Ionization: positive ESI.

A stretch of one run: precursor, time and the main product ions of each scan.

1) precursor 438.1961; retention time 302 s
83.090 = 12
97.096 = 12
101.098 = 14
109.098 = 23
125.098 = 13
161.096 = 14
197.034 = 12
198.126 = 15
199.137 = 19
219.032 = 12
225.098 = 15
234.102 = 12
255.115 = 13
261.043 = 20
263.207 = 14
269.060 = 15
269.129 = 12
284.165 = 22
298.042 = 13
298.116 = 14
303.118 = 17
309.136 = 15
311.073 = 12
321.166 = 14
323.254 = 12
335.219 = 12
345.087 = 18
346.099 = 15
380.040 = 13
401.228 = 12
421.260 = 12
428.262 = 13
435.275 = 66
436.273 = 32
436.342 = 19
438.200 = 100

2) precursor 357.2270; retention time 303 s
81.075 = 10
85.096 = 8
97.103 = 8
99.050 = 8
109.066 = 9
109.100 = 10
123.119 = 8
125.098 = 15
133.103 = 8
139.154 = 10
157.067 = 7
171.094 = 9
195.105 = 8
201.101 = 9
203.179 = 7
212.108 = 7
229.039 = 8
231.052 = 7
243.028 = 7
261.043 = 14
264.206 = 11
279.051 = 13
290.085 = 7
297.199 = 7
299.672 = 10
310.125 = 8
319.202 = 8
319.238 = 8
321.247 = 8
323.255 = 7
326.168 = 7
337.249 = 10
339.264 = 7
355.181 = 11
355.283 = 25
357.229 = 100

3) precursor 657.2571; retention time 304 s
89.057 = 6
133.087 = 5
168.994 = 6
171.102 = 8
199.132 = 4
225.021 = 13
227.128 = 66
228.130 = 14
229.146 = 4
243.031 = 27
259.047 = 8
261.042 = 82
262.046 = 15
279.052 = 10
299.054 = 6
317.064 = 10
397.231 = 6
413.127 = 28
414.125 = 6
415.231 = 9
467.155 = 4
469.151 = 53
470.155 = 15
471.156 = 6
471.262 = 11
487.159 = 7
488.168 = 4
623.343 = 15
641.354 = 10
642.360 = 4
654.378 = 5
655.262 = 8
655.325 = 7
655.361 = 5
655.414 = 4
657.259 = 100

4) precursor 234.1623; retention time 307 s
83.086 = 8
95.018 = 8
101.094 = 7
125.095 = 12
141.056 = 11
145.122 = 8
150.979 = 7
162.970 = 6
163.151 = 20
165.046 = 8
167.067 = 9
172.135 = 8
180.049 = 10
181.159 = 8
193.135 = 10
198.182 = 10
199.068 = 7
217.087 = 6
218.825 = 5
219.213 = 7
220.112 = 7
221.115 = 9
224.135 = 6
229.014 = 8
229.077 = 7
234.161 = 100

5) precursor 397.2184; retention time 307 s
89.053 = 3
115.962 = 5
127.076 = 6
135.116 = 6
139.040 = 4
159.121 = 3
163.114 = 3
165.092 = 4
167.120 = 3
173.128 = 3
176.169 = 3
189.128 = 5
197.080 = 3
199.135 = 4
207.120 = 6
224.192 = 4
227.005 = 3
239.166 = 4
241.199 = 4
258.111 = 3
265.145 = 4
279.227 = 4
289.164 = 5
311.143 = 4
311.682 = 3
325.142 = 5
330.167 = 3
335.219 = 3
348.078 = 4
353.206 = 5
354.982 = 3
367.003 = 4
377.003 = 4
377.271 = 4
395.239 = 8
397.221 = 100

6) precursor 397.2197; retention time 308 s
97.090 = 6
105.071 = 6
109.101 = 10
115.957 = 16
129.978 = 7
133.100 = 7
161.101 = 8
163.006 = 6
164.082 = 7
171.107 = 8
177.061 = 9
181.129 = 8
198.970 = 6
209.147 = 7
214.999 = 6
219.222 = 7
225.114 = 6
247.174 = 7
248.132 = 6
278.090 = 6
279.053 = 7
307.186 = 7
316.093 = 9
327.192 = 6
329.136 = 7
339.068 = 9
339.162 = 8
357.170 = 11
361.237 = 17
365.239 = 8
367.006 = 7
376.001 = 8
395.185 = 14
395.232 = 10
395.302 = 8
397.221 = 100

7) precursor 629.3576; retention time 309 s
89.058 = 44
125.096 = 33
127.074 = 21
133.085 = 34
149.095 = 16
167.087 = 17
171.100 = 28
177.112 = 34
189.116 = 34
200.142 = 16
209.118 = 20
215.125 = 34
227.127 = 57
239.126 = 21
239.166 = 27
243.124 = 27
245.136 = 27
277.213 = 21
321.242 = 21
369.226 = 34
370.232 = 18
373.209 = 28
387.239 = 33
423.253 = 20
441.245 = 40
443.278 = 24
469.240 = 42
537.283 = 17
597.320 = 19
611.335 = 57
612.353 = 41
613.366 = 18
625.860 = 18
626.330 = 100
626.420 = 29
627.332 = 96

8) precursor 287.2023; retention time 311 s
85.063 = 11
97.065 = 8
108.087 = 8
109.060 = 13
119.049 = 8
129.051 = 10
131.104 = 7
141.084 = 8
145.043 = 8
156.016 = 8
161.132 = 8
168.059 = 9
170.127 = 10
171.083 = 17
172.078 = 9
173.131 = 9
191.184 = 7
194.085 = 11
199.111 = 9
213.133 = 23
214.134 = 13
215.129 = 8
227.150 = 12
238.258 = 10
246.080 = 9
251.201 = 9
253.219 = 20
255.147 = 12
262.125 = 8
267.108 = 9
268.201 = 12
268.275 = 8
269.185 = 17
277.133 = 8
283.140 = 10
287.202 = 100

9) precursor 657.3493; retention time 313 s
103.036 = 12
123.079 = 14
125.094 = 15
133.087 = 26
141.088 = 11
145.089 = 10
149.098 = 11
162.131 = 11
171.102 = 22
171.140 = 11
184.071 = 13
189.113 = 14
227.129 = 100
245.148 = 12
261.043 = 23
282.138 = 11
291.200 = 12
293.213 = 11
323.247 = 12
357.138 = 11
361.215 = 14
397.219 = 24
398.236 = 14
415.232 = 31
451.223 = 18
469.247 = 46
621.321 = 17
637.326 = 12
639.338 = 36
641.353 = 19
653.871 = 13
654.356 = 20
654.377 = 20
654.425 = 20
654.887 = 12
655.384 = 46

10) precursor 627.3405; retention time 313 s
83.050 = 8
107.085 = 11
133.082 = 14
151.109 = 17
183.113 = 8
189.039 = 10
189.113 = 16
195.104 = 21
209.123 = 8
213.112 = 20
227.128 = 56
241.158 = 8
324.195 = 8
383.203 = 26
397.224 = 9
401.217 = 11
401.266 = 8
415.235 = 12
421.222 = 10
439.237 = 24
453.251 = 11
542.012 = 9
591.333 = 11
593.374 = 11
607.408 = 8
609.333 = 38
610.322 = 13
611.358 = 10
623.027 = 9
623.894 = 9
624.033 = 89
624.339 = 11
624.841 = 10
625.032 = 17
625.262 = 9
625.322 = 100

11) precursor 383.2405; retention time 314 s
83.087 = 7
109.101 = 6
129.053 = 5
163.072 = 6
167.066 = 4
175.108 = 5
191.071 = 6
193.122 = 13
200.131 = 5
200.984 = 5
201.128 = 4
218.192 = 5
221.163 = 6
223.174 = 4
225.098 = 4
227.056 = 6
247.078 = 6
248.094 = 7
253.175 = 5
257.199 = 5
277.074 = 5
283.149 = 4
293.072 = 5
293.211 = 6
295.061 = 4
305.134 = 8
311.199 = 5
313.197 = 5
314.127 = 5
333.157 = 4
338.310 = 5
357.208 = 5
365.189 = 6
381.236 = 9
381.264 = 10
383.243 = 100

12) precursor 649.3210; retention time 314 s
117.066 = 4
125.093 = 5
133.085 = 5
163.111 = 4
167.112 = 3
172.104 = 5
177.112 = 4
199.129 = 8
207.102 = 4
215.128 = 6
227.125 = 8
233.114 = 4
235.095 = 3
249.112 = 8
257.190 = 4
323.257 = 4
335.229 = 4
337.232 = 4
423.254 = 3
441.248 = 5
453.251 = 4
461.222 = 7
463.223 = 5
475.229 = 3
548.264 = 4
575.337 = 6
593.360 = 3
610.357 = 4
611.350 = 5
629.354 = 7
630.377 = 5
631.374 = 4
646.293 = 5
646.420 = 9
647.355 = 19
649.322 = 100

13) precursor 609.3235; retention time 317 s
89.059 = 7
109.104 = 5
119.082 = 5
134.091 = 6
154.088 = 6
163.110 = 6
189.134 = 5
213.114 = 9
215.126 = 10
227.124 = 8
227.162 = 5
245.145 = 5
305.251 = 6
307.262 = 7
325.272 = 7
339.250 = 5
355.215 = 5
365.226 = 5
369.218 = 5
415.246 = 5
421.223 = 8
423.202 = 6
426.322 = 7
427.347 = 9
435.233 = 7
445.368 = 5
576.384 = 5
589.373 = 5
590.302 = 5
591.387 = 6
595.348 = 6
600.387 = 5
606.359 = 17
606.406 = 6
607.316 = 47
609.328 = 100

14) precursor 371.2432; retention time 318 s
79.053 = 21
97.051 = 10
110.108 = 17
113.044 = 10
120.033 = 8
121.101 = 9
125.057 = 17
125.092 = 17
127.116 = 20
155.101 = 9
165.130 = 9
171.112 = 11
181.032 = 9
215.029 = 8
227.062 = 10
229.127 = 11
248.093 = 8
253.147 = 17
265.074 = 9
268.260 = 20
269.939 = 9
278.120 = 11
299.987 = 10
303.678 = 8
307.147 = 12
335.200 = 17
337.241 = 17
341.178 = 13
345.199 = 8
350.195 = 8
351.152 = 10
353.184 = 18
369.166 = 14
369.239 = 12
369.297 = 16
371.239 = 100

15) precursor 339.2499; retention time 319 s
79.053 = 4
81.068 = 4
83.082 = 4
85.063 = 4
130.075 = 4
132.052 = 4
133.041 = 4
133.085 = 6
135.116 = 10
150.974 = 5
151.099 = 4
153.090 = 4
155.146 = 4
157.018 = 4
161.072 = 4
165.073 = 4
181.043 = 4
187.131 = 4
219.213 = 5
237.114 = 4
243.100 = 4
245.118 = 4
247.119 = 5
255.139 = 4
261.144 = 4
267.237 = 4
295.189 = 4
297.122 = 4
309.045 = 4
319.198 = 8
321.264 = 8
322.284 = 4
334.138 = 4
337.111 = 4
337.231 = 13
339.253 = 100

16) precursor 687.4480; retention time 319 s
99.036 = 18
123.118 = 15
133.091 = 21
147.119 = 26
155.104 = 19
189.119 = 18
199.135 = 26
201.093 = 17
209.154 = 15
213.113 = 19
215.132 = 20
245.137 = 16
276.094 = 15
324.260 = 18
325.279 = 29
335.167 = 19
353.184 = 25
369.269 = 17
371.189 = 43
372.194 = 31
389.198 = 46
390.197 = 16
413.254 = 19
415.235 = 20
467.318 = 18
660.400 = 16
667.400 = 28
670.387 = 18
671.396 = 19
680.404 = 16
684.409 = 49
684.896 = 15
685.365 = 51
685.438 = 60
685.850 = 32
687.441 = 100

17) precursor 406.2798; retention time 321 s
83.083 = 5
97.101 = 8
107.083 = 5
109.098 = 8
111.077 = 4
111.116 = 4
125.060 = 7
125.098 = 9
171.099 = 15
189.113 = 13
201.147 = 36
221.154 = 5
227.127 = 39
228.131 = 12
243.180 = 5
245.140 = 48
245.228 = 4
263.081 = 5
310.315 = 5
316.041 = 5
325.273 = 7
369.306 = 6
371.245 = 100
372.249 = 15
373.246 = 7
390.211 = 5
404.260 = 6

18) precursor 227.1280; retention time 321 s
95.086 = 11
107.085 = 12
109.103 = 9
119.031 = 6
123.119 = 7
125.097 = 8
127.112 = 15
131.002 = 9
135.094 = 6
143.082 = 6
151.114 = 10
158.031 = 11
158.107 = 6
167.001 = 6
182.058 = 6
189.108 = 7
190.114 = 5
191.137 = 8
192.151 = 10
196.103 = 6
201.164 = 5
202.138 = 10
209.132 = 11
211.152 = 7
216.099 = 10
216.119 = 9
225.122 = 13
227.125 = 100

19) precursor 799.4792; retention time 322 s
89.062 = 5
215.126 = 5
411.235 = 100
412.240 = 19
795.411 = 4
796.430 = 6
797.418 = 6
797.481 = 5

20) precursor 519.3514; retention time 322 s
85.068 = 11
106.047 = 16
109.100 = 9
119.089 = 8
121.103 = 10
149.062 = 11
151.116 = 11
152.066 = 11
157.106 = 8
163.073 = 8
174.074 = 10
175.121 = 8
177.056 = 8
195.117 = 9
197.123 = 9
211.097 = 8
245.072 = 25
257.114 = 8
269.190 = 8
277.251 = 9
293.218 = 11
339.073 = 9
343.208 = 9
360.281 = 26
392.199 = 9
442.240 = 9
499.323 = 8
500.340 = 10
501.285 = 10
516.279 = 9
516.354 = 29
516.416 = 9
517.274 = 22
517.313 = 44
517.371 = 31
519.353 = 100

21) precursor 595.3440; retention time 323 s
95.084 = 7
96.090 = 5
125.094 = 16
139.113 = 5
165.058 = 6
165.092 = 5
187.134 = 5
195.103 = 7
199.134 = 5
207.051 = 5
209.114 = 7
209.156 = 6
215.131 = 5
220.134 = 5
227.133 = 7
281.243 = 4
319.222 = 6
334.180 = 4
336.218 = 5
337.214 = 5
339.146 = 5
353.219 = 4
367.220 = 5
388.252 = 4
409.224 = 8
415.226 = 5
435.228 = 11
516.774 = 4
536.352 = 5
567.309 = 4
591.840 = 6
592.356 = 22
592.854 = 17
593.293 = 16
593.334 = 18
595.344 = 100

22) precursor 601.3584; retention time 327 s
125.097 = 24
126.096 = 9
157.128 = 10
169.104 = 9
169.120 = 9
171.100 = 17
189.112 = 16
193.122 = 11
215.130 = 10
227.127 = 58
228.140 = 12
232.130 = 14
245.142 = 10
291.194 = 12
321.119 = 9
369.225 = 9
397.224 = 34
398.225 = 14
411.244 = 16
413.175 = 9
413.252 = 89
414.257 = 39
415.231 = 42
415.273 = 12
416.231 = 12
425.337 = 10
567.311 = 10
581.326 = 9
583.349 = 100
584.346 = 27
585.328 = 9
585.356 = 11
598.326 = 21
598.374 = 8
599.281 = 12
599.339 = 29

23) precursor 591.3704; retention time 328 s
89.059 = 10
125.098 = 8
129.089 = 8
131.069 = 6
133.083 = 9
162.136 = 5
177.113 = 8
188.104 = 8
227.126 = 6
231.124 = 12
245.135 = 10
259.214 = 5
263.203 = 6
271.085 = 7
281.204 = 6
320.164 = 7
321.242 = 6
337.230 = 6
397.223 = 10
402.244 = 6
410.325 = 5
415.238 = 8
428.338 = 9
441.274 = 6
506.269 = 6
553.036 = 6
554.328 = 6
570.337 = 14
571.331 = 9
579.312 = 7
588.333 = 24
588.454 = 6
589.287 = 8
589.360 = 40
589.432 = 10
591.370 = 100

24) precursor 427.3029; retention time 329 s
83.082 = 10
93.074 = 6
111.078 = 5
141.119 = 6
142.084 = 6
151.093 = 5
155.107 = 7
155.152 = 6
161.001 = 5
171.119 = 5
191.048 = 7
215.081 = 6
221.197 = 6
223.148 = 8
241.116 = 5
252.986 = 6
258.981 = 6
265.137 = 7
275.201 = 7
276.168 = 8
281.213 = 6
325.158 = 5
334.149 = 5
341.655 = 8
351.258 = 7
357.280 = 6
379.657 = 6
392.256 = 6
393.245 = 5
401.175 = 6
409.239 = 8
409.344 = 14
416.243 = 6
424.769 = 6
425.287 = 13
427.302 = 100

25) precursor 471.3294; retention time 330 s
107.083 = 3
123.078 = 4
127.110 = 6
131.002 = 2
137.131 = 4
145.113 = 3
146.094 = 4
147.115 = 3
149.057 = 2
161.110 = 3
163.109 = 5
181.103 = 3
197.132 = 3
201.083 = 3
227.108 = 3
227.131 = 4
244.921 = 3
301.178 = 3
307.177 = 3
319.228 = 6
323.270 = 3
335.097 = 3
387.159 = 4
391.728 = 4
398.741 = 3
446.025 = 3
451.312 = 4
453.197 = 3
453.349 = 3
455.311 = 3
468.297 = 6
469.172 = 3
469.223 = 6
469.257 = 5
469.335 = 8
471.329 = 100

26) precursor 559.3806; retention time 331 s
121.103 = 2
125.092 = 2
137.097 = 3
155.111 = 2
165.127 = 2
175.099 = 2
190.119 = 2
199.134 = 3
209.131 = 2
212.145 = 2
227.126 = 6
239.163 = 2
245.138 = 3
251.158 = 2
293.209 = 2
319.190 = 2
321.205 = 2
335.144 = 2
362.212 = 2
369.222 = 2
403.795 = 2
433.306 = 2
445.208 = 2
454.269 = 2
464.777 = 2
481.704 = 2
501.082 = 2
512.120 = 2
522.350 = 2
529.299 = 2
556.343 = 4
557.203 = 3
557.277 = 3
557.304 = 4
557.358 = 11
559.383 = 100

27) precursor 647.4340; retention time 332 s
125.035 = 3
125.101 = 5
131.070 = 3
133.084 = 3
171.104 = 3
177.114 = 4
181.121 = 3
193.128 = 3
216.128 = 3
235.123 = 3
259.153 = 3
281.142 = 3
282.235 = 3
283.169 = 3
297.235 = 3
331.264 = 3
353.190 = 3
421.279 = 4
423.233 = 3
451.315 = 3
475.249 = 3
507.279 = 4
580.307 = 3
609.406 = 4
627.364 = 4
627.459 = 3
628.391 = 7
630.309 = 3
644.011 = 5
644.343 = 4
644.397 = 5
645.332 = 5
645.372 = 6
645.420 = 10
645.872 = 3
647.436 = 100

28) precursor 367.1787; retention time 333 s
109.060 = 10
139.108 = 9
178.965 = 25
180.986 = 10
194.959 = 10
195.016 = 8
196.973 = 50
197.971 = 19
198.948 = 11
198.991 = 22
200.973 = 11
212.965 = 16
214.985 = 100
215.987 = 24
216.967 = 18
217.073 = 8
230.975 = 23
232.996 = 40
234.976 = 8
248.995 = 12
257.083 = 8
271.098 = 10
279.105 = 8
285.063 = 11
299.079 = 15
303.080 = 9
309.145 = 15
325.165 = 13
327.156 = 48
334.699 = 9
344.122 = 8
349.265 = 12
349.709 = 8
365.190 = 10
365.264 = 26
367.179 = 57

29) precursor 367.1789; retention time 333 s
135.992 = 7
164.939 = 7
178.964 = 33
179.965 = 8
180.981 = 13
182.959 = 11
196.973 = 38
197.981 = 13
198.954 = 11
198.994 = 21
199.997 = 6
200.971 = 15
214.985 = 100
215.985 = 18
216.994 = 9
230.982 = 34
231.989 = 7
232.997 = 17
234.001 = 11
234.977 = 13
248.990 = 15
265.075 = 9
283.083 = 11
284.087 = 7
285.065 = 23
286.064 = 8
299.084 = 7
302.095 = 7
303.074 = 50
304.071 = 9
309.155 = 12
319.067 = 9
327.161 = 26
345.165 = 7
365.269 = 19
367.176 = 69

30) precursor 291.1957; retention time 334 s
81.063 = 7
95.083 = 10
96.084 = 6
105.069 = 7
113.961 = 6
115.077 = 7
123.085 = 9
131.083 = 15
133.101 = 9
135.114 = 6
138.990 = 7
139.040 = 7
147.119 = 10
161.096 = 8
168.083 = 10
173.097 = 6
175.149 = 9
177.090 = 7
192.134 = 6
193.117 = 13
198.971 = 7
207.159 = 7
233.055 = 8
237.113 = 8
237.224 = 6
247.168 = 7
248.117 = 9
249.104 = 6
250.138 = 7
251.058 = 6
260.064 = 6
262.216 = 6
269.067 = 7
272.927 = 7
273.180 = 7
291.193 = 100

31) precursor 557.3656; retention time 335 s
81.069 = 21
111.079 = 22
133.083 = 17
133.100 = 14
140.076 = 13
163.109 = 17
181.124 = 16
203.106 = 14
203.180 = 14
227.128 = 24
239.121 = 14
243.166 = 14
261.223 = 16
263.080 = 13
279.236 = 16
305.253 = 19
307.259 = 20
311.196 = 13
347.184 = 12
366.232 = 16
369.218 = 14
371.241 = 13
475.572 = 12
495.280 = 14
504.343 = 15
522.369 = 12
523.300 = 12
528.104 = 12
538.403 = 15
540.325 = 23
540.837 = 26
541.369 = 34
554.338 = 35
555.289 = 23
555.350 = 49
557.363 = 100

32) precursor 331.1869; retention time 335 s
99.985 = 3
111.080 = 4
127.108 = 4
136.993 = 5
149.058 = 8
149.090 = 4
155.107 = 7
163.115 = 3
199.172 = 4
243.136 = 5
257.213 = 3
270.221 = 3
277.100 = 5
277.183 = 4
279.163 = 4
282.177 = 4
289.160 = 4
291.152 = 3
291.182 = 4
293.051 = 4
294.226 = 4
296.261 = 4
297.083 = 4
299.105 = 6
300.025 = 4
307.217 = 4
311.050 = 6
311.134 = 5
311.197 = 4
311.251 = 4
312.150 = 5
319.135 = 4
329.120 = 4
329.177 = 9
329.286 = 4
331.190 = 100

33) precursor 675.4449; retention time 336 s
89.058 = 60
133.087 = 69
147.113 = 40
155.107 = 56
167.105 = 48
168.115 = 41
171.120 = 60
185.099 = 48
199.130 = 88
217.193 = 40
227.137 = 79
227.201 = 60
243.176 = 54
245.137 = 100
269.159 = 58
275.198 = 56
331.284 = 55
385.226 = 47
457.253 = 41
457.286 = 40
469.320 = 48
485.284 = 44
487.345 = 41
489.250 = 40
515.315 = 66
621.421 = 42
639.429 = 68
643.386 = 48
654.415 = 44
657.441 = 42
658.450 = 63
667.886 = 45
672.447 = 58
673.317 = 70
673.357 = 42
673.432 = 61

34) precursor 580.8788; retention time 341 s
89.060 = 22
111.044 = 31
113.097 = 19
133.087 = 44
151.110 = 21
151.143 = 18
155.105 = 26
161.137 = 30
172.997 = 18
177.112 = 35
181.098 = 16
209.156 = 15
227.058 = 16
263.231 = 20
276.160 = 15
287.153 = 19
307.259 = 62
309.272 = 19
321.159 = 19
321.245 = 34
329.199 = 19
339.214 = 17
345.715 = 16
367.249 = 19
369.180 = 17
371.239 = 20
377.239 = 19
422.194 = 19
467.296 = 16
475.297 = 23
549.282 = 22
561.367 = 21
577.329 = 40
578.339 = 45
578.820 = 29
579.348 = 100

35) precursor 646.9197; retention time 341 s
81.072 = 26
89.058 = 32
91.059 = 26
95.086 = 30
99.043 = 30
133.085 = 60
135.114 = 24
151.116 = 25
177.105 = 35
184.073 = 34
215.120 = 31
227.168 = 33
227.200 = 42
263.236 = 34
265.158 = 46
307.264 = 100
313.167 = 27
321.243 = 54
323.265 = 27
331.178 = 31
375.227 = 38
433.309 = 24
439.269 = 28
495.809 = 24
609.378 = 28
627.425 = 61
629.402 = 47
629.912 = 29
636.384 = 34
643.395 = 71
644.020 = 48
644.351 = 47
644.382 = 54
644.888 = 50
645.305 = 43
645.404 = 83

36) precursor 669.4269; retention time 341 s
109.101 = 21
121.100 = 25
133.087 = 34
134.082 = 21
151.110 = 26
161.096 = 23
177.114 = 38
189.122 = 33
199.134 = 25
203.130 = 27
213.038 = 23
215.131 = 53
227.203 = 23
228.205 = 24
237.156 = 26
249.039 = 21
259.155 = 21
283.194 = 22
295.210 = 23
307.267 = 100
321.242 = 59
383.243 = 27
401.222 = 25
423.250 = 21
463.330 = 25
625.320 = 26
649.924 = 29
650.394 = 25
651.913 = 47
652.406 = 29
666.369 = 66
666.437 = 38
667.076 = 25
667.363 = 52
667.429 = 49
667.905 = 32

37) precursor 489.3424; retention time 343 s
85.109 = 5
105.068 = 5
109.102 = 10
115.080 = 5
123.082 = 8
123.114 = 8
127.095 = 6
133.076 = 7
137.093 = 6
147.121 = 8
151.075 = 5
171.115 = 5
173.131 = 5
175.146 = 5
181.051 = 5
245.141 = 5
250.172 = 7
259.098 = 5
271.206 = 6
277.013 = 6
283.229 = 6
294.864 = 7
303.051 = 5
307.261 = 15
309.219 = 7
344.233 = 5
383.244 = 8
419.193 = 13
437.186 = 5
442.191 = 11
456.335 = 7
471.346 = 5
486.785 = 6
487.237 = 5
487.374 = 6
489.340 = 100

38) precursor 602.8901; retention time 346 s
89.060 = 34
105.076 = 17
123.043 = 17
133.083 = 52
151.111 = 18
163.111 = 21
165.053 = 17
165.129 = 15
197.121 = 15
215.131 = 26
227.148 = 23
245.140 = 23
259.157 = 22
263.234 = 25
277.072 = 16
277.216 = 29
307.264 = 92
308.273 = 32
322.249 = 21
323.254 = 26
415.232 = 15
417.254 = 17
445.748 = 16
463.946 = 17
583.350 = 20
585.385 = 61
585.867 = 32
587.370 = 22
589.919 = 18
590.380 = 19
595.337 = 18
599.368 = 26
600.343 = 38
600.856 = 15
601.350 = 85
601.388 = 100

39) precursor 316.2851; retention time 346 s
85.101 = 3
88.074 = 22
106.086 = 66
107.088 = 6
255.233 = 18
298.276 = 6
316.286 = 100

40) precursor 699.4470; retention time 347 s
89.062 = 4
133.082 = 4
141.092 = 4
155.145 = 4
161.131 = 3
175.113 = 3
177.128 = 4
181.123 = 3
184.077 = 3
188.110 = 3
189.111 = 4
198.989 = 3
211.140 = 3
215.126 = 5
227.128 = 4
251.081 = 4
257.155 = 4
307.207 = 3
307.255 = 7
337.172 = 5
361.184 = 3
381.228 = 3
393.251 = 3
401.273 = 4
415.228 = 3
605.412 = 3
679.432 = 4
680.438 = 3
682.413 = 5
685.411 = 4
686.310 = 3
696.416 = 8
697.390 = 9
697.460 = 4
697.905 = 5
699.445 = 100
